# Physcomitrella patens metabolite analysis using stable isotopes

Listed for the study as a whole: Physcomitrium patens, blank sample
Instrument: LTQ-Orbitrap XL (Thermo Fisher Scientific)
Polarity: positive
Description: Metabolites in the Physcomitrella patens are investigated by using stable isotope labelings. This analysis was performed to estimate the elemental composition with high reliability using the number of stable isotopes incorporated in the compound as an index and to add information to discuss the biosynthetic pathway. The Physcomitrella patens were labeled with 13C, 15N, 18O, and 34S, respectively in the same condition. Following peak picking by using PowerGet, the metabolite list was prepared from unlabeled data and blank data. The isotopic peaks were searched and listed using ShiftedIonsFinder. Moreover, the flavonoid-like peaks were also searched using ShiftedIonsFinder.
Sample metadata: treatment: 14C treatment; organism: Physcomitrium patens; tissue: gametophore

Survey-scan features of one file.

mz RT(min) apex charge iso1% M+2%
602.431 46.12 2.8e5 - - -
606.444 46.12 2.7e5 - - -
601.427 46.12 2.6e5 - - -
588.434 46.12 2.4e5 - - -
607.447 46.12 1.9e5 - - -
589.437 46.12 1.9e5 1 62 -
608.451 46.12 1.4e5 - - -
396.333 46.16 9.7e5 1 23 -
379.307 46.16 3.4e5 1 19 -
424.365 46.16 1.7e5 1 21 -
690.473 46.28 3.0e5 1 34 8
380.338 46.32 2.0e5 1 22 -
352.307 46.36 6.6e5 1 19 -
335.280 46.36 5.3e5 1 18 -
609.398 46.36 2.2e5 - - -
366.323 46.36 1.5e5 1 19 -
610.401 46.40 1.8e5 - - -
611.405 46.44 1.6e5 - - -
308.281 46.48 5.3e5 1 14 -
291.254 46.48 4.4e5 1 15 -
328.236 46.48 2.6e5 - - -
327.233 46.48 2.2e5 - - -
329.240 46.48 2.1e5 - - -
330.243 46.48 1.6e5 - - -
364.271 46.76 4.8e5 1 19 -
347.244 46.76 2.3e5 1 21 -
853.545 46.83 8.2e5 - - -
668.443 46.94 3.3e5 - - -
669.447 46.94 3.2e5 - - -
666.437 46.94 2.9e5 - - -
667.440 46.94 2.8e5 - - -
670.450 46.94 2.5e5 - - -
854.548 46.94 2.2e5 1 21 -
671.453 46.94 1.8e5 1 64 42
613.485 46.98 5.7e5 1 42 8
341.095 46.98 2.9e5 1 22 -
775.538 46.98 2.3e5 1 55 -
704.489 46.98 1.5e5 1 40 -
273.259 47.05 5.4e5 - - -
273.262 47.24 7.5e5 1 24 -
